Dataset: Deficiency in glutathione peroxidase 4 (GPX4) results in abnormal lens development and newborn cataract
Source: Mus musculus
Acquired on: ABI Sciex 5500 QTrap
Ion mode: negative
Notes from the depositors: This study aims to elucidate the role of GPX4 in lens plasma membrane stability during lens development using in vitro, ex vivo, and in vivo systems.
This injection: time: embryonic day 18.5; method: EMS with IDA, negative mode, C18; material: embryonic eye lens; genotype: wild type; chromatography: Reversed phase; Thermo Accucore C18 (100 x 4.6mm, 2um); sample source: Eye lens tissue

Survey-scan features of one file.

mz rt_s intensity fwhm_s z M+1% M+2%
319.1 710 8.5e6 4 - - -
255.3 710 5.0e6 7 - - -
690.6 712 3.2e7 7 1 28 -
717.6 712 1.6e7 9 - - -
249.1 713 3.5e6 6 - - -
714.6 714 1.3e7 3 - - -
205.1 717 7.0e6 4 - - -
716.6 717 4.9e7 4 - - -
742.6 717 2.2e7 3 - - -
690.5 720 1.6e7 7 - - -
746.5 720 1.4e7 5 - - -
716.6 724 2.7e7 4 - - -
590.3 724 1.6e7 2 - - -
772.6 728 7.0e7 4 - - -
798.6 728 6.1e7 3 1 35 -
748.6 729 5.3e7 3 1 65 -
722.6 729 5.0e7 3 1 45 -
742.5 729 1.9e7 2 - - -
816.6 729 7.2e7 3 1 30 -
255.3 729 2.9e7 6 - - -
717.6 729 1.9e7 3 - - -
205.2 729 8.5e6 4 - - -
698.6 730 1.1e7 4 - - -
217.2 731 1.6e7 4 - - -
790.5 732 5.5e6 10 - - -
253.3 734 7.5e6 7 - - -
227.3 736 6.0e6 4 - - -
742.6 740 2.4e7 10 - - -
239.2 741 1.6e7 8 - - -
716.5 743 2.4e7 3 1 51 -
766.6 743 1.8e7 4 - - -
743.6 747 3.0e7 5 - - -
249.2 747 4.5e6 9 - - -
716.5 748 2.6e7 3 - - -
742.6 751 1.6e7 6 - - -
239.2 753 1.4e7 6 - - -
726.6 754 1.6e7 3 - - -
716.5 759 2.7e7 4 - - -
700.6 760 1.4e7 5 - - -
726.6 765 1.4e7 4 - - -
750.4 766 1.0e7 5 - - -
239.1 775 5.0e6 4 - - -
255.1 777 1.4e7 4 - - -
716.5 783 8.5e6 11 - - -
770.6 788 1.3e7 7 - - -
719.6 788 1.5e7 4 - - -
726.5 790 1.0e7 3 - - -
745.6 791 3.2e7 10 1 27 -
718.6 791 4.6e7 5 - - -
771.6 797 3.5e6 6 - - -
770.6 799 2.4e7 7 - - -
719.6 802 3.2e7 4 - - -
744.6 805 7.4e7 5 - - -
770.7 806 1.4e7 3 - - -
770.6 811 8.0e6 7 - - -
719.7 813 1.2e7 6 - - -
718.6 821 3.6e7 3 - - -
744.5 827 4.4e7 4 - - -
239.2 828 9.5e6 6 - - -
719.7 832 7.0e6 5 - - -
745.6 835 1.6e7 4 - - -
772.7 844 1.2e7 4 - - -
281.1 845 5.5e6 2 - - -
773.6 847 1.6e7 4 - - -
745.6 852 1.2e7 10 - - -
718.6 853 2.6e7 3 - - -
773.6 855 1.6e7 4 - - -
746.5 861 1.2e7 7 - - -
772.6 861 1.0e7 5 - - -
773.7 861 9.0e6 4 - - -
267.2 862 4.5e6 4 - - -
718.6 863 2.0e7 7 - - -
744.5 871 2.4e7 6 - - -
746.6 873 7.0e6 7 - - -
772.6 875 1.6e7 7 1 41 -
745.6 876 1.6e7 13 - - -
744.6 882 2.4e7 5 - - -
746.6 883 1.8e7 5 - - -
772.6 883 1.6e7 8 - - -
746.5 889 8.5e6 6 - - -
744.5 904 1.4e7 7 - - -
257.1 908 4.5e6 4 - - -
239.2 928 1.0e7 6 - - -
279.2 932 5.0e6 9 - - -
295.1 942 4.5e6 5 - - -
233.1 949 1.0e7 5 - - -
239.2 950 1.2e7 8 - - -
239.1 995 9.0e6 6 - - -
279.1 1029 2.4e7 5 - - -
217.0 1034 9.0e6 5 - - -
